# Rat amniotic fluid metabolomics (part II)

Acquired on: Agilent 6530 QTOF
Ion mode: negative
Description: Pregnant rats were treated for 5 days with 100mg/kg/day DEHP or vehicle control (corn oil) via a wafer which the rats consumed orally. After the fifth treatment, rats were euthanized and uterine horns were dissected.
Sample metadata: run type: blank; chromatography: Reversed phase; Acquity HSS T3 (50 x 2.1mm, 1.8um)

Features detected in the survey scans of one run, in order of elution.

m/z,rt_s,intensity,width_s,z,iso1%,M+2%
997.628,1338,3.7e3,3,-,-,-
421.298,1338,1.7e3,4,1,41,-
688.266,1338,1.4e3,6,-,-,-
580.318,1338,9.1e3,4,1,30,42
503.309,1338,7.6e3,3,1,23,-
371.280,1338,7.5e3,3,1,27,-
670.290,1338,6.1e3,5,-,-,-
676.301,1338,5.4e3,4,1,37,-
658.334,1338,4.3e3,4,1,34,-
738.278,1338,3.0e3,4,1,31,-
319.191,1338,2.6e3,2,-,-,-
380.132,1338,2.4e3,3,-,-,-
976.685,1338,2.4e3,3,1,65,-
958.673,1338,2.1e3,5,-,-,-
597.490,1338,2.0e3,3,1,52,-
662.277,1338,1.8e3,4,-,-,-
373.264,1338,1.7e3,4,-,-,-
583.473,1338,1.7e3,3,-,-,-
358.252,1338,1.5e3,2,-,-,-
407.281,1339,5.6e3,4,1,30,-
297.240,1339,4.5e3,6,-,-,-
598.290,1339,3.3e3,5,-,-,-
345.247,1339,2.9e3,2,-,-,-
960.686,1339,2.6e3,5,1,60,23
460.290,1339,2.0e3,4,-,-,-
806.502,1339,2.0e3,6,1,55,32
405.271,1339,1.7e3,10,-,-,-
588.326,1339,1.5e3,5,-,-,-
637.400,1339,1.5e3,3,-,-,-
720.303,1339,1.4e3,4,-,-,-
884.600,1339,1.4e3,6,-,-,-
600.300,1339,1.4e3,6,-,-,-
670.388,1339,5.4e3,3,1,34,-
523.362,1339,2.2e3,7,-,-,-
110.976,1339,2.0e3,19,-,-,-
860.601,1339,1.9e3,3,-,-,-
477.318,1339,1.7e3,4,-,-,-
806.262,1339,1.6e3,4,-,-,-
319.263,1340,5.8e3,2,1,26,-
564.330,1340,4.8e3,5,1,44,-
551.392,1340,3.2e3,6,-,-,-
382.259,1340,3.2e3,3,-,-,-
533.376,1340,2.6e3,3,-,-,-
313.269,1340,2.5e3,7,-,-,-
469.337,1340,2.5e3,4,-,-,-
609.470,1340,2.4e3,4,1,60,-
604.316,1340,2.3e3,3,-,-,-
858.589,1340,1.7e3,2,1,54,-
367.247,1340,9.1e3,4,-,-,-
457.354,1340,8.6e3,3,1,25,-
381.261,1340,8.5e3,4,-,-,-
174.956,1340,6.9e3,5,-,-,-
321.243,1340,5.0e3,4,-,-,-
383.260,1340,4.0e3,3,-,-,-
134.893,1340,3.9e3,4,-,-,-
239.201,1340,3.8e3,3,1,20,-
241.217,1340,3.6e3,4,-,-,-
242.944,1340,2.2e3,4,-,-,-
313.169,1340,2.0e3,4,-,-,-
163.898,1340,1.7e3,5,-,-,-
413.256,1340,1.5e3,4,-,-,-
370.247,1340,1.5e3,4,-,-,-
466.361,1341,8.9e3,5,-,-,-
389.269,1341,8.8e3,10,1,28,-
464.346,1341,8.6e3,10,-,-,-
505.352,1341,5.7e3,8,-,-,-
550.356,1341,3.2e3,2,-,-,-
536.401,1341,3.1e3,5,-,-,-
553.400,1341,2.7e3,10,-,-,-
584.355,1341,2.3e3,2,-,-,-
431.314,1341,2.3e3,5,1,39,-
337.242,1341,2.2e3,4,-,-,-
459.315,1341,2.1e3,11,-,-,-
492.372,1341,2.0e3,4,-,-,-
423.312,1341,1.6e3,6,-,-,-
455.367,1341,4.6e3,4,1,29,-
624.307,1341,3.9e3,7,-,-,-
986.703,1341,3.7e3,3,1,50,-
764.293,1341,3.0e3,5,1,43,-
984.690,1341,2.9e3,7,1,54,-
910.616,1341,1.9e3,8,1,47,-
886.609,1341,1.6e3,5,1,58,-
409.298,1342,7.4e3,6,1,32,-
425.325,1342,3.0e3,5,1,29,-
697.307,1342,2.6e3,6,1,33,-
159.946,1342,1.8e3,9,-,-,-
714.277,1342,1.5e3,4,-,-,-
862.613,1342,1.5e3,4,1,55,-
638.278,1342,8.5e3,7,-,-,-
653.296,1342,6.2e3,6,1,33,-
528.310,1342,4.3e3,3,-,-,-
528.391,1342,2.1e3,5,-,-,-
315.197,1342,1.8e3,6,-,-,-
640.286,1342,1.4e3,4,-,-,-
421.202,1343,9.6e3,3,1,28,-
506.331,1343,6.9e3,5,-,-,-
353.269,1343,6.4e3,5,1,23,-
546.283,1343,5.8e3,3,-,-,-
275.201,1343,4.5e3,3,1,16,-
421.292,1343,1.7e3,6,-,-,-
543.303,1343,1.5e3,3,-,-,-
696.305,1344,7.0e3,6,-,-,-
351.254,1344,4.3e3,3,-,-,-
639.280,1344,3.7e3,7,-,-,-
425.331,1344,3.3e3,6,-,-,-
423.307,1344,1.7e3,4,-,-,-
447.312,1344,7.1e3,5,1,33,-
437.326,1344,6.7e3,8,1,29,-
702.321,1344,3.8e3,7,1,37,-
485.367,1344,3.2e3,4,-,-,-
832.517,1344,2.7e3,8,1,53,-
818.590,1345,2.2e3,2,-,-,-
312.251,1345,2.0e3,3,-,-,-
987.682,1345,1.6e3,4,-,-,-
339.216,1345,7.3e3,3,1,20,-
792.575,1345,5.3e3,3,1,52,-
912.634,1345,3.0e3,3,1,49,22
626.294,1345,2.6e3,5,-,-,-
307.203,1345,2.2e3,4,-,-,-
988.711,1345,2.0e3,5,1,68,47
603.500,1345,2.0e3,2,1,47,-
640.359,1345,1.4e3,3,-,-,-
354.150,1346,5.6e3,3,1,32,-
393.289,1346,4.2e3,11,1,21,-
400.158,1346,4.2e3,4,-,-,-
878.508,1346,2.0e3,3,-,-,-
329.179,1346,1.7e3,4,-,-,-
559.475,1346,9.5e3,4,1,38,-
573.491,1346,9.0e3,4,1,46,18
357.157,1346,8.4e3,3,1,18,-
739.538,1346,6.8e3,3,1,41,44
582.358,1346,6.1e3,3,-,-,-
348.097,1346,4.2e3,4,-,-,-
363.179,1346,3.9e3,3,-,-,-
816.539,1346,3.3e3,3,1,47,-
342.151,1346,3.0e3,3,1,38,-
313.168,1346,2.8e3,4,-,-,-
344.280,1346,2.6e3,3,-,-,-
334.251,1346,2.6e3,3,-,-,-
414.137,1346,2.6e3,3,-,-,-
579.391,1346,2.4e3,3,-,-,-
372.127,1346,2.3e3,3,-,-,-
365.103,1346,2.1e3,3,-,-,-
789.548,1346,1.7e3,3,-,-,-
625.323,1346,1.7e3,5,-,-,-
721.563,1346,1.7e3,2,-,-,-
323.188,1346,1.6e3,2,-,-,-
325.134,1346,1.6e3,2,-,-,-
764.553,1346,1.5e3,3,-,-,-
503.336,1346,1.4e3,7,-,-,-
635.375,1347,9.3e3,2,1,39,13
514.308,1347,7.8e3,3,-,-,-
356.132,1347,6.5e3,4,-,-,-
706.539,1347,4.3e3,3,1,44,-
285.162,1347,4.3e3,3,-,-,-
957.637,1347,3.8e3,3,-,-,-
607.347,1347,3.4e3,4,-,-,-
592.332,1347,3.3e3,2,-,-,-
516.308,1347,3.1e3,3,-,-,-
610.289,1347,2.4e3,3,1,52,-
403.285,1347,1.9e3,15,1,31,-
528.312,1347,7.0e3,2,-,-,-
375.132,1347,4.1e3,5,-,-,-
736.548,1347,2.9e3,4,1,47,-
650.399,1347,2.8e3,3,-,-,-
606.337,1347,2.4e3,3,-,-,-
187.099,1347,2.4e3,3,-,-,-
608.334,1347,2.3e3,4,1,60,-
171.103,1347,2.0e3,2,-,-,-
399.275,1348,7.8e3,3,1,26,-
449.326,1348,6.5e3,10,1,31,-
365.266,1348,1.8e3,3,-,-,-
946.663,1348,1.6e3,4,-,-,-
622.336,1348,6.4e3,3,-,-,-
640.292,1348,4.0e3,5,-,-,-
413.258,1348,3.9e3,2,1,32,-
551.396,1348,2.6e3,3,1,42,-
469.365,1348,2.6e3,3,-,-,-
341.269,1348,2.4e3,4,-,-,-
519.373,1348,2.3e3,5,-,-,-
215.164,1348,1.9e3,3,-,-,-
588.339,1348,1.6e3,5,-,-,-
820.521,1348,1.6e3,4,1,49,-
427.274,1348,1.5e3,10,-,-,-
627.285,1348,1.5e3,4,-,-,-
810.565,1349,4.8e3,2,-,-,-
822.565,1349,2.4e3,3,-,-,-
900.631,1349,2.2e3,3,1,59,-
647.504,1349,1.8e3,4,-,-,-
945.651,1349,1.5e3,4,-,-,-
401.144,1349,6.7e3,3,1,33,-
786.564,1349,6.0e3,3,1,47,-
359.175,1349,3.7e3,3,-,-,-
633.490,1349,3.7e3,3,1,52,-
420.118,1349,3.4e3,2,-,-,-
117.929,1349,2.9e3,15,-,-,-
431.168,1349,2.8e3,4,-,-,-
373.206,1349,1.6e3,4,-,-,-
799.554,1349,1.5e3,3,-,-,-
639.381,1350,9.5e3,3,-,-,-
